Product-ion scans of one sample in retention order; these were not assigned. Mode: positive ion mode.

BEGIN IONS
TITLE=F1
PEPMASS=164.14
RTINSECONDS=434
55.935 1
71.930 1
72.938 22
81.070 1
89.940 1
90.948 10
93.070 1
95.086 1
99.948 2
107.086 2
107.951 1
108.958 1
113.964 85
114.966 2
115.943 2
121.101 1
131.974 26
133.953 2
135.104 1
140.984 2
154.990 2
164.143 100
END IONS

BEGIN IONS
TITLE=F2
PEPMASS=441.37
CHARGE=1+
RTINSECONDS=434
57.071 27
69.071 60
81.070 70
83.086 30
93.070 37
95.086 100
97.102 22
105.070 27
107.086 65
109.101 88
119.086 41
121.101 79
123.117 48
133.101 42
135.117 56
137.133 28
145.101 24
147.117 49
149.132 38
159.117 33
161.132 27
173.133 20
175.148 21
187.149 21
189.164 28
191.179 20
201.164 26
203.180 29
END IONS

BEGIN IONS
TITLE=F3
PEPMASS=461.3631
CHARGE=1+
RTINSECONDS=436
55.055 31
57.071 49
67.055 24
69.070 81
71.086 31
81.070 94
83.086 60
93.070 24
95.086 100
97.101 45
107.086 30
109.101 69
111.117 19
121.101 26
123.117 44
125.060 40
127.039 25
137.060 64
137.132 23
139.075 48
149.132 21
151.075 33
161.133 25
165.054 31
165.091 19
167.071 36
177.091 63
205.122 19
END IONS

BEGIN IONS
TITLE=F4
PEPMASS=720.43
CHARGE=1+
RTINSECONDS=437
94.027 3
159.077 1
163.048 2
301.177 1
344.221 1
370.199 11
371.203 3
441.236 27
442.239 11
443.244 1
663.361 1
720.427 100
END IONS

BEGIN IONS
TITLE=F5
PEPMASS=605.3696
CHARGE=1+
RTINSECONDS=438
55.055 42
67.055 39
69.034 47
69.071 83
81.070 82
83.086 50
93.070 58
95.086 100
97.102 46
105.070 69
107.086 82
109.102 78
119.086 66
121.102 69
131.086 42
133.101 78
135.081 37
135.117 40
145.101 62
147.117 47
157.101 45
159.117 37
161.096 48
173.096 40
175.112 41
185.096 43
187.112 42
199.112 43
END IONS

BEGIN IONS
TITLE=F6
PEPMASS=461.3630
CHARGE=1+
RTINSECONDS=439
55.055 28
57.071 39
67.055 24
69.070 70
71.086 31
81.070 84
83.086 60
93.070 34
95.086 100
97.101 44
107.086 31
109.101 56
111.117 21
121.101 28
123.117 37
135.117 26
137.060 43
137.132 23
139.075 51
147.117 21
149.133 19
151.075 24
165.054 30
165.091 25
167.070 28
177.091 62
193.086 20
397.346 19
END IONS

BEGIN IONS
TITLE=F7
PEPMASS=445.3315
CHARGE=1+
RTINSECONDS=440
55.055 6
57.071 19
69.070 100
81.070 16
83.086 29
93.070 9
95.086 16
97.102 7
105.070 4
107.086 11
109.102 10
119.086 5
121.101 10
123.117 5
125.133 5
131.086 5
133.101 18
135.117 8
145.101 13
147.117 9
149.132 7
159.117 8
161.132 7
173.133 4
191.107 5
239.180 7
385.311 4
409.308 5
END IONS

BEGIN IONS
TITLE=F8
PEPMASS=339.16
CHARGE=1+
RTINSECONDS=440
132.996 15
144.996 14
155.017 13
156.996 11
159.011 21
167.017 14
169.032 16
171.012 21
172.991 24
173.027 17
174.990 12
176.985 56
181.032 10
183.048 12
184.991 8
185.027 17
187.006 37
189.006 19
190.009 10
191.001 100
195.048 9
201.022 21
203.001 12
205.017 23
211.006 8
213.022 10
227.037 18
241.054 11
END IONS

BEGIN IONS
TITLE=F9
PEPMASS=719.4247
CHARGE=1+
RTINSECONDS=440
94.027 2
95.086 1
163.049 1
170.996 1
174.991 1
185.011 1
189.006 3
203.022 1
225.043 1
301.179 1
370.200 7
371.204 1
441.237 18
442.239 3
719.425 100
END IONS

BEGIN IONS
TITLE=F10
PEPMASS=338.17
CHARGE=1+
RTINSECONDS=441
131.000 20
140.985 12
143.000 14
153.021 15
155.000 12
157.016 23
165.021 17
167.037 19
169.016 24
170.995 32
171.032 19
172.991 17
174.990 61
176.986 29
181.052 13
183.032 15
185.011 40
187.007 21
189.006 100
190.009 14
191.001 51
199.027 22
201.006 15
203.022 24
205.016 13
211.027 12
225.042 18
239.058 11
END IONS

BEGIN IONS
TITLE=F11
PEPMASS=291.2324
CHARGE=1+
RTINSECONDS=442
55.055 18
57.071 7
67.055 31
69.071 19
71.086 6
79.055 32
81.071 46
83.086 18
91.055 12
93.070 100
95.086 39
97.102 8
105.070 15
107.086 52
109.102 17
119.086 18
121.102 38
131.086 8
133.102 12
135.117 20
147.117 11
149.133 22
161.133 14
163.148 45
175.149 8
235.170 7
273.223 7
291.232 17
END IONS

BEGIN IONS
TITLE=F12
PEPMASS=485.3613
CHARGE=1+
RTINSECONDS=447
57.070 3
66.012 4
69.070 6
81.071 3
83.086 3
93.070 2
95.086 7
97.102 2
105.070 2
107.086 3
109.102 5
115.086 1
119.086 6
121.101 3
123.117 2
133.101 2
135.117 7
145.101 2
173.133 2
175.148 2
182.222 1
189.164 2
190.167 1
219.175 1
311.295 2
341.286 1
474.823 1
485.361 100
END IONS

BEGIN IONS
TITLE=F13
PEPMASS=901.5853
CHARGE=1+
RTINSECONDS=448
486.243 9
487.204 7
489.228 6
491.245 9
492.246 4
505.261 4
506.268 4
516.251 10
517.260 12
519.277 9
531.240 9
532.244 4
533.252 6
546.265 6
560.242 36
561.250 100
562.253 24
563.266 54
564.269 13
573.250 24
574.253 6
577.281 23
578.286 9
591.261 11
605.277 5
622.279 15
623.286 34
624.291 8
END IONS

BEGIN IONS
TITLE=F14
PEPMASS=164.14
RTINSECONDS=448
67.055 1
71.930 1
72.938 24
81.070 2
89.940 1
90.948 10
93.070 1
95.086 1
99.948 2
107.086 3
107.951 1
108.958 1
109.101 2
113.964 94
114.966 2
115.943 2
119.086 1
121.101 1
131.974 28
133.953 2
135.104 1
137.096 3
140.984 2
147.044 1
154.990 2
164.143 100
END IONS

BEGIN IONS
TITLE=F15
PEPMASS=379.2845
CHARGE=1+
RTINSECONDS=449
55.055 15
57.071 12
63.952 11
67.055 72
69.071 27
71.086 5
79.055 18
81.070 100
83.086 21
91.055 11
93.070 24
95.086 99
97.065 5
97.102 16
105.070 8
107.086 23
109.102 47
117.055 6
119.086 11
121.101 17
123.117 22
133.101 14
135.117 10
137.132 8
147.117 10
149.133 7
161.133 7
175.148 6
END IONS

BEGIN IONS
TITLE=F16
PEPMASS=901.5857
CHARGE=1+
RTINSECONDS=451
486.243 10
487.204 7
489.226 5
491.245 8
505.262 5
515.245 4
516.251 9
517.261 12
519.277 7
531.239 9
533.255 6
546.266 5
559.233 4
560.243 38
561.250 100
562.254 24
563.266 53
564.269 14
573.251 23
574.253 6
577.281 21
578.287 9
591.261 13
592.265 4
605.276 5
622.280 14
623.287 35
624.291 9
END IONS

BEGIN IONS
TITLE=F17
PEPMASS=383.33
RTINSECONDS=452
55.055 16
67.055 21
69.071 39
81.070 63
83.086 25
93.070 31
95.086 100
97.102 21
105.070 30
107.086 53
109.101 60
119.086 33
121.101 59
123.117 29
133.101 29
135.117 51
137.133 19
147.117 28
149.133 50
161.133 37
163.148 57
175.148 29
189.164 20
191.180 37
203.180 20
335.166 21
337.183 23
355.194 19
END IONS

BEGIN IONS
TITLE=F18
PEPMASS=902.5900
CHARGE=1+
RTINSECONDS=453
63.991 5
486.244 7
491.244 7
492.248 4
516.251 8
517.260 14
518.266 7
519.276 8
520.279 5
531.240 7
532.243 6
533.255 6
546.268 5
560.242 35
561.249 100
562.254 54
563.265 52
564.269 27
573.250 20
574.254 13
577.282 18
578.285 15
579.292 5
591.261 11
592.266 7
622.280 12
623.286 33
624.290 19
END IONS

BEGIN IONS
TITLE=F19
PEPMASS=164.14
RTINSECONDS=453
55.935 1
71.930 1
72.938 23
81.070 1
89.940 1
90.948 10
93.070 1
95.086 1
99.949 2
107.086 3
107.951 1
108.958 1
113.964 84
114.966 2
115.943 2
121.102 1
131.974 26
133.953 2
135.104 1
137.096 1
140.985 2
149.120 1
154.990 2
164.143 100
END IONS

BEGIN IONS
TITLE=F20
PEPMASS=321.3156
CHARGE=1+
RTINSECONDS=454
55.055 35
57.071 42
67.055 37
69.071 100
71.086 26
79.055 9
81.070 67
83.086 79
85.065 7
85.102 15
93.070 18
95.086 78
97.065 8
97.102 68
107.086 21
109.102 49
111.081 6
111.117 22
113.096 5
121.101 39
123.117 26
135.117 27
137.133 10
149.133 18
163.148 8
177.163 6
303.305 10
321.316 9
END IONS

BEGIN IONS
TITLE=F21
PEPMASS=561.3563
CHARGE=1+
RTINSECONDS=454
63.982 3
326.149 1
341.173 100
342.176 15
543.345 7
544.349 2
561.354 40
END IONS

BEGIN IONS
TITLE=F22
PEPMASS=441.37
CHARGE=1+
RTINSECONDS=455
67.055 17
69.071 31
81.071 61
83.086 20
93.070 22
95.086 100
105.070 18
107.086 43
109.102 67
119.086 31
121.102 49
123.117 37
133.101 35
135.117 35
137.133 43
145.101 15
147.117 34
149.133 25
159.117 22
161.133 28
173.133 17
175.148 23
177.164 17
187.148 18
189.164 22
201.164 17
203.180 18
219.175 26
END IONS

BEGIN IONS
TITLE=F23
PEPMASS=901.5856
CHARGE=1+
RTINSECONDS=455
486.244 9
487.206 7
489.228 5
491.245 8
505.260 4
506.266 3
516.253 9
517.262 11
519.277 7
531.241 9
532.245 3
533.253 6
546.263 6
560.243 38
561.251 100
562.255 22
563.267 51
564.270 12
573.251 21
574.254 6
577.281 19
578.287 10
591.261 12
592.268 4
605.276 5
622.280 14
623.288 30
624.291 9
END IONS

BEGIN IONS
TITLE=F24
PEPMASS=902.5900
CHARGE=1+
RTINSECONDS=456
486.243 8
491.245 8
492.247 5
516.252 9
517.260 12
518.266 6
519.278 7
520.280 5
531.240 8
532.247 5
533.252 6
546.265 7
547.272 4
560.242 29
561.249 100
562.253 52
563.264 49
564.268 27
573.250 21
574.253 14
577.281 17
578.285 14
579.292 4
591.260 10
592.264 7
622.279 11
623.285 31
624.290 17
END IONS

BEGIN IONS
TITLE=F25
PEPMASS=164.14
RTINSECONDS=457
55.935 1
63.989 2
71.930 1
72.938 21
81.070 1
89.940 1
90.948 9
95.050 1
95.086 1
99.948 2
107.086 2
107.951 1
108.958 1
113.964 80
114.965 2
115.943 1
121.101 1
131.974 23
133.953 2
135.104 1
140.984 1
147.044 1
154.990 2
164.143 100
END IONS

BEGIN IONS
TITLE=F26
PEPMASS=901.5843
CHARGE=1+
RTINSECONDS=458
486.242 8
487.206 6
489.226 4
491.244 10
505.264 4
506.267 4
515.245 3
516.252 10
517.262 10
519.277 7
531.240 8
533.254 6
546.264 6
559.232 3
560.243 36
561.250 100
562.254 25
563.266 51
564.270 12
573.250 22
574.254 6
577.282 21
578.286 8
591.261 13
605.278 4
622.280 13
623.286 34
624.291 8
END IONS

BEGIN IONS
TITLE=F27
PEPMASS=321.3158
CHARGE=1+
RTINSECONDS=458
55.055 39
57.071 46
67.055 37
69.071 100
71.050 6
71.086 28
79.055 9
81.070 70
83.086 82
85.065 6
85.102 12
93.070 20
95.086 78
97.065 9
97.102 72
107.086 19
109.102 46
111.081 6
111.117 27
121.101 35
123.117 22
135.117 27
137.133 8
149.133 17
163.148 9
177.164 6
303.305 10
321.315 9
END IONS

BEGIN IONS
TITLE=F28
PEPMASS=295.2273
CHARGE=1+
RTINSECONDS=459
55.055 54
57.071 73
67.055 77
69.071 71
71.086 39
79.055 36
81.071 97
83.050 24
83.086 56
85.102 100
91.055 28
93.071 64
95.050 40
95.086 87
97.102 48
105.071 35
107.086 64
109.102 49
113.097 51
119.086 25
121.102 44
123.117 23
133.102 31
135.117 33
147.117 32
151.112 40
165.128 84
277.218 50
END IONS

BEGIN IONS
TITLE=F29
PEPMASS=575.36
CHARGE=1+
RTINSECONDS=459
55.055 44
67.055 49
69.071 78
81.071 94
83.086 54
93.071 71
95.050 40
95.086 100
97.102 41
105.070 64
107.086 82
109.102 69
119.086 61
121.102 60
131.086 45
133.102 55
135.117 41
145.102 66
147.081 44
157.102 49
159.081 45
161.096 45
171.117 38
173.097 48
175.112 41
185.097 53
199.113 46
227.107 40
END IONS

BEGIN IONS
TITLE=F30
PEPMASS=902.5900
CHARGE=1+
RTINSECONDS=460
486.244 8
487.243 5
491.245 9
492.249 5
516.254 10
517.260 13
518.267 7
519.278 7
520.280 5
531.241 7
532.244 5
533.253 7
546.266 7
560.243 36
561.250 100
562.254 56
563.266 52
564.270 27
573.251 22
574.255 14
577.282 20
578.287 13
579.291 5
591.262 12
592.266 7
622.280 13
623.287 35
624.291 21
END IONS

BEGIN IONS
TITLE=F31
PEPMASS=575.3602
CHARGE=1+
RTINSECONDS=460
55.055 49
67.055 50
69.034 41
69.071 88
81.071 84
83.086 57
93.071 62
95.086 100
97.102 42
105.070 59
107.086 75
109.102 51
119.086 57
121.102 62
131.086 40
133.102 69
135.117 44
145.101 55
157.102 48
159.081 39
161.096 40
171.117 42
173.096 43
175.112 38
185.096 43
187.112 35
197.096 36
199.112 51
END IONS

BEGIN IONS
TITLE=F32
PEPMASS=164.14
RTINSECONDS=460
55.935 1
64.074 2
71.930 1
72.938 19
81.071 1
89.940 1
90.948 8
93.070 1
99.948 2
107.086 2
108.959 1
113.964 75
114.966 2
115.943 2
121.102 1
131.974 23
133.954 2
135.104 1
140.985 1
154.990 2
164.144 100
END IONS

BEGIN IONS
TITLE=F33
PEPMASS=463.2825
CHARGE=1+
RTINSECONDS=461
57.071 3
67.055 1
69.070 4
81.070 3
93.070 1
95.086 4
97.102 1
105.070 1
107.086 3
109.102 4
121.101 1
131.047 8
135.117 1
147.116 2
149.132 1
159.116 2
161.133 1
355.224 86
356.227 14
463.282 100
END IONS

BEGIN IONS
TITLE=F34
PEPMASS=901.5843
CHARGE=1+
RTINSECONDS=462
63.984 4
486.241 9
487.215 6
489.223 5
491.244 9
506.267 3
516.251 8
517.261 12
519.276 7
531.240 8
533.253 6
545.249 3
546.262 7
559.234 4
560.242 38
561.249 100
562.253 23
563.265 54
564.268 14
573.250 24
574.254 6
577.281 22
578.285 9
591.260 12
605.277 4
622.279 15
623.286 32
624.290 9
END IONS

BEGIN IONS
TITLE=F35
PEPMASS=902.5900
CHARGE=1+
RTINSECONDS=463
486.242 8
489.224 4
491.244 9
492.249 5
516.252 8
517.260 13
518.265 6
519.276 7
531.239 6
532.245 6
533.254 7
546.265 7
547.271 4
560.242 34
561.249 100
562.253 54
563.264 52
564.269 27
573.250 22
574.253 13
577.281 19
578.285 13
579.293 5
591.260 9
592.263 6
622.279 12
623.285 34
624.290 18
END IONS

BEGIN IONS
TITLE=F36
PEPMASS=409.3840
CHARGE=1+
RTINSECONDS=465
67.055 14
69.071 40
81.071 60
83.086 23
93.070 19
95.086 100
97.102 16
105.070 11
107.086 42
109.102 94
119.086 18
121.102 48
123.117 48
133.101 19
135.117 46
137.133 35
147.117 26
149.133 55
161.133 30
163.148 32
175.148 19
177.164 11
189.164 22
191.180 35
203.180 26
217.195 17
257.227 19
409.384 15
END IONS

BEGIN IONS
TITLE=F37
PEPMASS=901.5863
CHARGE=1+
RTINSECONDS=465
486.243 9
487.204 5
489.225 3
490.235 3
491.244 9
505.263 4
515.244 3
516.252 9
517.263 10
519.277 8
531.239 8
533.252 5
546.264 6
560.243 37
561.250 100
562.254 24
563.266 54
564.269 12
573.251 26
574.254 5
577.282 21
578.286 9
591.261 11
592.266 3
605.275 5
622.279 14
623.287 34
624.291 9
END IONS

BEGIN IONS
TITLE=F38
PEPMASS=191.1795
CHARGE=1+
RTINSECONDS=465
55.055 7
57.071 3
64.029 4
67.055 5
69.071 26
79.055 4
81.070 14
83.086 14
93.070 23
95.086 66
96.089 4
97.102 12
105.070 2
107.086 38
108.089 2
109.101 60
110.105 4
111.117 2
119.086 2
121.101 76
122.105 5
123.117 7
133.101 3
135.117 65
136.120 5
149.132 18
163.148 2
191.179 100
END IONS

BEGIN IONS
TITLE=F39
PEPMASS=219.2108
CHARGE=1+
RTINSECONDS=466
55.055 18
57.071 20
67.055 11
69.070 55
71.086 12
79.055 11
81.070 40
83.086 30
93.070 40
95.086 62
97.102 26
107.086 100
108.089 8
109.101 87
110.105 6
111.117 10
121.101 80
123.117 67
124.120 5
135.117 82
136.120 7
137.133 24
149.132 77
150.136 6
163.148 82
164.151 9
177.164 26
219.211 47
END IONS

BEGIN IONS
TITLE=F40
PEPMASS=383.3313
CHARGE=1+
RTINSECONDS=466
67.055 19
69.070 23
81.070 71
85.065 25
93.070 36
95.086 100
105.070 40
107.086 64
109.101 67
119.086 77
121.101 73
123.117 31
133.101 49
135.117 55
145.101 21
147.117 52
149.132 60
159.117 41
161.132 88
163.148 46
173.133 19
175.148 56
187.148 22
189.164 27
191.179 51
203.179 29
217.195 21
383.331 27
END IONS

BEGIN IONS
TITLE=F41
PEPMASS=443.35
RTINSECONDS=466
67.055 9
69.070 16
81.070 29
83.050 13
83.086 11
93.070 16
95.086 37
97.065 100
107.086 21
109.065 86
109.101 39
119.086 15
121.101 22
123.081 11
123.117 14
133.101 17
135.117 22
137.132 11
145.101 10
147.117 18
149.133 14
159.117 13
161.133 11
163.148 10
175.148 11
191.179 11
203.180 9
383.295 19
END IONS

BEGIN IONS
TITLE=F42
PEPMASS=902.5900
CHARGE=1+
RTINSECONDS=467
486.244 7
489.226 4
491.246 8
492.248 6
516.252 7
517.260 14
518.266 8
519.277 8
531.239 7
532.245 5
533.254 6
546.265 7
560.242 35
561.249 100
562.254 58
563.265 54
564.269 31
565.268 4
573.250 22
574.254 16
577.281 17
578.286 14
579.294 5
591.261 10
592.263 7
622.279 11
623.286 35
624.289 20
END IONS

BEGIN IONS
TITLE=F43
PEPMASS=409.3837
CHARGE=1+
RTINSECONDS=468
57.071 13
69.071 39
81.070 57
83.086 23
93.070 18
95.086 100
97.102 13
107.086 41
109.101 85
119.086 24
121.101 45
123.117 49
133.101 21
135.117 45
137.132 31
147.117 31
149.133 47
161.132 30
163.148 28
175.148 15
177.164 12
187.148 12
189.164 21
191.179 31
203.179 20
217.195 17
257.226 21
409.385 16
END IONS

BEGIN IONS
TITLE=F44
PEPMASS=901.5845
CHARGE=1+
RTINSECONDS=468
486.242 8
487.204 5
489.227 4
491.244 9
505.259 3
515.242 3
516.253 8
517.260 11
519.275 7
531.239 7
533.252 5
546.265 6
560.242 35
561.249 100
562.253 23
563.265 50
564.269 12
573.250 24
574.254 7
577.281 19
578.286 8
579.296 3
591.260 11
592.265 3
605.275 5
622.279 14
623.286 33
624.289 8
END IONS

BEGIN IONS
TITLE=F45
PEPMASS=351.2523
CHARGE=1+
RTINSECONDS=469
55.055 7
57.071 7
67.055 16
69.071 8
71.086 16
81.071 27
83.087 17
88.113 29
93.071 7
95.086 35
96.090 4
97.102 7
105.032 4
105.071 5
107.087 7
109.102 16
119.086 4
121.102 7
123.117 4
147.118 4
161.133 4
164.956 4
195.100 100
209.116 40
263.125 5
277.144 7
333.205 25
351.254 51
END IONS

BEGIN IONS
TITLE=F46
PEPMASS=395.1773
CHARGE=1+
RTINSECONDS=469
57.070 3
69.070 4
81.070 4
83.086 2
85.065 2
93.070 2
95.086 3
96.081 2
98.096 100
99.100 4
107.086 2
109.101 3
119.085 1
121.101 2
123.116 1
133.101 2
145.101 2
147.117 2
159.116 2
173.132 2
182.153 14
183.156 1
187.148 2
294.088 2
311.116 50
312.119 6
329.197 1
395.173 2
END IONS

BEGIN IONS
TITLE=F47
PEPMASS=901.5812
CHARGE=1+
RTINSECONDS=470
64.076 6
486.243 8
491.246 8
492.249 5
516.252 8
517.259 14
518.263 6
519.276 7
531.241 7
532.244 5
533.253 8
546.265 6
547.272 5
560.243 32
561.249 100
562.253 51
563.265 53
564.269 30
573.250 22
574.253 14
577.281 16
578.285 13
579.292 5
591.261 10
592.266 7
622.280 12
623.286 31
624.290 17
END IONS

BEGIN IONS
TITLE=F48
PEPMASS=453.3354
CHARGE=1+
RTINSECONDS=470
64.063 21
67.055 7
69.071 13
80.024 8
81.071 18
83.087 8
89.061 10
93.071 11
95.087 28
97.102 7
107.087 12
109.102 21
119.086 12
121.102 14
123.118 9
133.102 8
135.118 9
145.103 6
147.118 6
151.077 6
172.051 24
187.039 11
203.181 9
285.185 26
305.285 6
327.081 35
369.128 17
453.338 100
END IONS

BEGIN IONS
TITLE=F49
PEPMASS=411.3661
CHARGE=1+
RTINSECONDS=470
57.071 14
63.984 15
67.055 12
69.071 55
81.071 67
83.087 17
85.066 16
93.071 15
95.087 100
107.087 24
109.102 53
119.087 15
121.102 31
123.118 34
133.102 16
135.118 25
137.134 86
145.102 12
147.118 19
149.134 23
159.118 13
161.134 16
163.149 15
173.098 35
175.113 13
175.150 12
191.108 32
191.181 17
END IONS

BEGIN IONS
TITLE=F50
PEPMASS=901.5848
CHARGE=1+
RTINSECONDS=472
63.899 4
486.244 7
487.215 5
489.227 4
491.244 9
505.263 4
516.252 9
517.261 11
519.276 8
531.241 6
532.246 3
533.254 5
546.265 6
560.243 38
561.250 100
562.254 24
563.266 53
564.269 11
573.250 26
574.253 7
577.282 20
578.286 8
579.295 4
591.262 10
605.276 5
622.280 14
623.287 36
624.290 8
END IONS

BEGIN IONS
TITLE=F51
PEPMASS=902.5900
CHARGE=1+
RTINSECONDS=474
486.244 8
491.244 7
492.248 5
516.252 8
517.259 13
518.266 6
519.277 7
520.279 5
531.239 7
532.243 6
533.250 6
546.267 5
547.272 5
560.241 34
561.249 100
562.253 57
563.264 52
564.268 28
573.250 21
574.253 13
577.281 18
578.284 15
579.292 5
591.262 9
592.264 7
622.279 11
623.286 31
624.289 19
END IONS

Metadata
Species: Euphorbiaceae
Mass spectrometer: Q-Exactive Plus
Preparation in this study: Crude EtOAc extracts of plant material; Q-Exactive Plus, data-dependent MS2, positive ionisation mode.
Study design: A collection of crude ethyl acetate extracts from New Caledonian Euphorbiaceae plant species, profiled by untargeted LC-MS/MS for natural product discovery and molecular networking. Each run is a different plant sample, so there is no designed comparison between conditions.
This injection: extract: ethyl acetate; method: Q-Exactive Plus, ddMS2, positive mode; setting: New Caledonia; material: plant crude extract
Title: New Caledonian Euphorbiaceae part1
Repository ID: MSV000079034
